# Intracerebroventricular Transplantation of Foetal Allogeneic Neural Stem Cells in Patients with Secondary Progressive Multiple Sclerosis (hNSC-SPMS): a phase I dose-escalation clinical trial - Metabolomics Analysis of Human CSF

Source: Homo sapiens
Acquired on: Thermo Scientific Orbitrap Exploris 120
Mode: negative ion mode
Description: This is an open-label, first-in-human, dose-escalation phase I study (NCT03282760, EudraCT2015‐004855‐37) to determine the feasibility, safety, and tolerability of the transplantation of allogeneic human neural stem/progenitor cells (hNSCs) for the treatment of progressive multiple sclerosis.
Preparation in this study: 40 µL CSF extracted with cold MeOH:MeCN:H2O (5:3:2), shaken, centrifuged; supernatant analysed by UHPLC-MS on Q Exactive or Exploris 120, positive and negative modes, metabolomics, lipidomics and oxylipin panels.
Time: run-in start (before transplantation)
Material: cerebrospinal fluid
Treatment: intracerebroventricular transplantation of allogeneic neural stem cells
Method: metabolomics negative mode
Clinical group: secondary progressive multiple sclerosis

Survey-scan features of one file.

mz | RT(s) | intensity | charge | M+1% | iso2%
299.0264 | 221 | 4.9e5 | - | - | -
521.0830 | 221 | 3.4e5 | - | - | -
167.0435 | 221 | 3.4e5 | - | - | -
389.0766 | 221 | 1.5e5 | - | - | -
824.1178 | 221 | 1.4e5 | - | - | -
351.2028 | 221 | 1.2e5 | - | - | -
227.0588 | 221 | 4.0e5 | - | - | -
316.0796 | 221 | 3.6e5 | - | - | -
317.0724 | 221 | 3.5e5 | - | - | -
92.0254 | 221 | 2.9e5 | - | - | -
468.2896 | 221 | 2.0e5 | - | - | -
375.2752 | 221 | 2.0e5 | - | - | -
132.9002 | 221 | 2.0e5 | - | - | -
465.1100 | 221 | 1.9e5 | - | - | -
594.3757 | 221 | 1.6e5 | - | - | -
721.1467 | 221 | 1.6e5 | - | - | -
749.1323 | 221 | 1.6e5 | - | - | -
653.4591 | 221 | 1.1e5 | - | - | -
316.0741 | 221 | 8.4e5 | - | - | -
167.0451 | 221 | 6.7e5 | - | - | -
74.9908 | 221 | 6.6e5 | - | - | -
92.0216 | 221 | 5.2e5 | - | - | -
135.8948 | 221 | 4.7e5 | - | - | -
168.0411 | 221 | 3.9e5 | - | - | -
285.0832 | 221 | 3.4e5 | - | - | -
173.0251 | 221 | 2.6e5 | - | - | -
82.9541 | 221 | 2.1e5 | - | - | -
169.0345 | 221 | 2.0e5 | - | - | -
285.0652 | 221 | 1.6e5 | - | - | -
226.0317 | 221 | 1.3e5 | - | - | -
800.1963 | 221 | 4.4e5 | 1 | 75 | 52
573.1270 | 221 | 3.7e5 | - | - | -
611.3837 | 221 | 2.0e5 | - | - | -
74.9900 | 221 | 1.9e5 | - | - | -
781.0932 | 221 | 1.8e5 | - | - | -
407.2654 | 221 | 1.7e5 | - | - | -
160.8679 | 221 | 1.5e5 | - | - | -
275.0543 | 222 | 1.3e6 | - | - | -
150.0091 | 222 | 1.2e6 | - | - | -
298.0463 | 222 | 1.1e6 | 1 | 19 | -
373.0453 | 222 | 7.5e5 | 1 | 23 | 26
277.0514 | 222 | 5.0e5 | - | - | -
321.0627 | 222 | 4.3e5 | - | - | -
365.1641 | 222 | 4.1e5 | - | - | -
93.0189 | 222 | 3.6e5 | - | - | -
447.0640 | 222 | 3.4e5 | - | - | -
93.0013 | 222 | 2.6e5 | - | - | -
576.1614 | 222 | 2.5e5 | - | - | -
168.0448 | 222 | 1.5e5 | - | - | -
299.0988 | 222 | 1.1e6 | - | - | -
243.0533 | 222 | 1.1e6 | - | - | -
159.9393 | 222 | 7.8e5 | - | - | -
467.2866 | 222 | 7.3e5 | - | - | -
241.0391 | 222 | 6.8e5 | - | - | -
168.0373 | 222 | 5.8e5 | - | - | -
226.0616 | 222 | 4.2e5 | - | - | -
315.0579 | 222 | 3.8e5 | - | - | -
156.9446 | 222 | 3.8e5 | - | - | -
247.0438 | 222 | 3.7e5 | - | - | -
419.1514 | 222 | 3.2e5 | - | - | -
443.2422 | 222 | 3.2e5 | - | - | -
137.8918 | 222 | 1.4e5 | - | - | -
824.1837 | 222 | 4.4e5 | - | - | -
93.0197 | 222 | 3.4e5 | - | - | -
227.0219 | 222 | 3.4e5 | - | - | -
421.1484 | 222 | 2.7e5 | - | - | -
211.0465 | 222 | 2.4e5 | - | - | -
512.3617 | 222 | 2.0e5 | - | - | -
136.8917 | 222 | 9.5e5 | - | - | -
112.9550 | 222 | 1.6e5 | - | - | -
299.0809 | 223 | 2.5e5 | - | - | -
747.1158 | 223 | 1.9e5 | - | - | -
99.9257 | 223 | 4.5e5 | - | - | -
242.0631 | 223 | 2.6e5 | - | - | -
371.0660 | 223 | 1.6e5 | - | - | -
445.2391 | 223 | 1.5e5 | - | - | -
748.1476 | 223 | 1.2e6 | - | - | -
749.1478 | 223 | 9.4e5 | 1 | 68 | 26
655.1227 | 223 | 5.4e5 | 1 | 57 | 30
523.0622 | 223 | 4.2e5 | - | - | -
746.1181 | 223 | 2.0e5 | - | - | -
929.1331 | 223 | 1.9e5 | - | - | -
423.0741 | 223 | 1.5e5 | - | - | -
448.0641 | 223 | 1.3e5 | - | - | -
824.1455 | 224 | 4.8e5 | 1 | 71 | 49
745.1176 | 224 | 2.5e5 | - | - | -
446.0844 | 224 | 1.9e5 | - | - | -
931.1307 | 224 | 1.8e5 | - | - | -
761.1498 | 224 | 3.5e5 | - | - | -
746.1375 | 224 | 1.0e6 | 1 | 31 | -
879.0854 | 224 | 6.9e5 | 1 | 77 | 56
581.0489 | 224 | 1.7e5 | - | - | -
655.0684 | 224 | 1.5e5 | 1 | 52 | -
764.1470 | 224 | 8.4e4 | - | - | -
223.1183 | 224 | 7.5e4 | - | - | -
87.0088 | 224 | 4.8e5 | - | - | -
366.2685 | 224 | 4.3e5 | - | - | -
857.0933 | 224 | 4.2e5 | 1 | 54 | 58
166.9937 | 224 | 3.0e5 | - | - | -
762.1498 | 224 | 2.8e5 | - | - | -
174.8871 | 224 | 2.5e5 | - | - | -
222.1248 | 224 | 2.2e5 | - | - | -
393.2777 | 224 | 2.1e5 | - | - | -
68.9958 | 224 | 1.4e5 | - | - | -
729.1782 | 224 | 1.3e5 | - | - | -
306.1965 | 224 | 1.3e5 | - | - | -
297.1196 | 224 | 9.3e4 | - | - | -
300.1027 | 224 | 9.3e4 | - | - | -
703.5994 | 224 | 8.5e4 | - | - | -
112.9993 | 224 | 7.9e4 | - | - | -
72.9931 | 224 | 7.6e4 | - | - | -
821.1166 | 225 | 6.7e5 | 1 | 70 | 58
314.0827 | 225 | 5.2e5 | - | - | -
803.1061 | 225 | 4.6e5 | 1 | 73 | 50
846.2031 | 225 | 2.2e5 | 1 | 54 | -
594.3756 | 225 | 2.0e5 | - | - | -
951.2337 | 225 | 1.7e5 | - | - | -
731.0661 | 225 | 1.3e5 | 1 | 58 | -
932.1318 | 225 | 1.2e5 | - | - | -
179.0561 | 225 | 1.1e5 | - | - | -
404.3097 | 225 | 9.1e4 | - | - | -
893.1558 | 225 | 5.6e5 | 1 | 83 | 73
256.8464 | 225 | 3.1e5 | - | - | -
371.1382 | 225 | 1.8e5 | - | - | -
167.0455 | 225 | 1.6e5 | - | - | -
955.1204 | 225 | 1.4e5 | - | - | -
953.1225 | 225 | 1.4e5 | - | - | -
683.1726 | 225 | 1.4e5 | - | - | -
825.1141 | 225 | 1.2e5 | - | - | -
269.2486 | 225 | 1.0e5 | - | - | -
653.4593 | 225 | 9.1e4 | - | - | -
367.2618 | 225 | 7.0e5 | 1 | 22 | -
248.0799 | 225 | 3.6e5 | - | - | -
617.4821 | 225 | 2.6e5 | 1 | 57 | -
453.2711 | 225 | 1.8e5 | - | - | -
163.0401 | 225 | 1.3e5 | - | - | -
534.3543 | 225 | 1.2e5 | - | - | -
574.1095 | 225 | 1.1e5 | - | - | -
187.0612 | 225 | 9.4e4 | - | - | -
509.3619 | 225 | 1.4e6 | 1 | 30 | 47
507.1216 | 225 | 5.8e5 | - | - | -
593.3732 | 225 | 4.1e5 | - | - | -
65.0145 | 225 | 4.1e5 | - | - | -
403.3065 | 225 | 3.6e5 | - | - | -
425.1854 | 225 | 3.2e5 | 1 | 29 | -
343.1710 | 225 | 1.9e5 | - | - | -
535.0986 | 225 | 1.8e5 | - | - | -
241.2173 | 225 | 1.8e5 | - | - | -
241.0745 | 225 | 1.7e5 | - | - | -
581.1404 | 225 | 1.7e5 | - | - | -
117.0557 | 225 | 1.6e5 | - | - | -
607.2026 | 225 | 1.4e5 | - | - | -
214.8593 | 225 | 1.4e5 | - | - | -
207.1058 | 225 | 1.3e5 | - | - | -
163.0614 | 225 | 1.3e5 | - | - | -
516.3911 | 225 | 1.2e5 | - | - | -
579.3575 | 225 | 1.2e5 | - | - | -
389.0766 | 225 | 1.1e5 | - | - | -
525.2014 | 225 | 1.0e5 | - | - | -
161.1003 | 225 | 8.3e4 | - | - | -
267.2330 | 225 | 7.8e4 | - | - | -
300.0436 | 225 | 7.4e4 | - | - | -
585.5284 | 225 | 7.4e4 | - | - | -
128.0353 | 226 | 1.1e6 | - | - | -
103.0401 | 226 | 1.1e6 | - | - | -
519.3907 | 226 | 7.6e5 | 1 | 29 | -
593.1225 | 226 | 6.0e5 | 1 | 51 | 31
341.1740 | 226 | 5.9e5 | - | - | -
417.3405 | 226 | 5.6e5 | 1 | 23 | -
645.1304 | 226 | 5.5e5 | - | - | -
701.5941 | 226 | 4.7e5 | 1 | 46 | -
473.3850 | 226 | 4.6e5 | 1 | 30 | -
647.1273 | 226 | 3.5e5 | 1 | 52 | 32
253.2173 | 226 | 3.1e5 | - | - | -
329.2883 | 226 | 2.6e5 | - | - | -
149.0608 | 226 | 2.3e5 | - | - | -
147.9465 | 226 | 2.1e5 | - | - | -
237.0984 | 226 | 1.8e5 | - | - | -
721.0927 | 226 | 1.8e5 | 1 | 45 | 57
366.2175 | 226 | 1.7e5 | - | - | -
170.0071 | 226 | 1.6e5 | - | - | -
198.9316 | 226 | 1.5e5 | - | - | -
509.1183 | 226 | 1.4e5 | - | - | -
159.0663 | 226 | 1.4e5 | - | - | -
536.4060 | 226 | 1.3e5 | - | - | -
372.2939 | 226 | 1.2e5 | - | - | -
403.3247 | 226 | 1.2e5 | - | - | -
465.3074 | 226 | 1.0e5 | - | - | -
687.5786 | 226 | 1.0e5 | - | - | -
156.0013 | 226 | 9.9e4 | - | - | -
311.0993 | 226 | 9.3e4 | - | - | -
395.2744 | 226 | 8.8e4 | - | - | -
215.0328 | 226 | 8.1e4 | - | - | -
445.0848 | 226 | 5.4e5 | - | - | -
418.3255 | 226 | 5.2e5 | - | - | -
669.1748 | 226 | 4.4e5 | 1 | 63 | -
685.1153 | 226 | 3.4e5 | 1 | 68 | 49
172.9579 | 226 | 3.3e5 | - | - | -
103.0037 | 226 | 3.3e5 | - | - | -
232.9247 | 226 | 2.9e5 | - | - | -
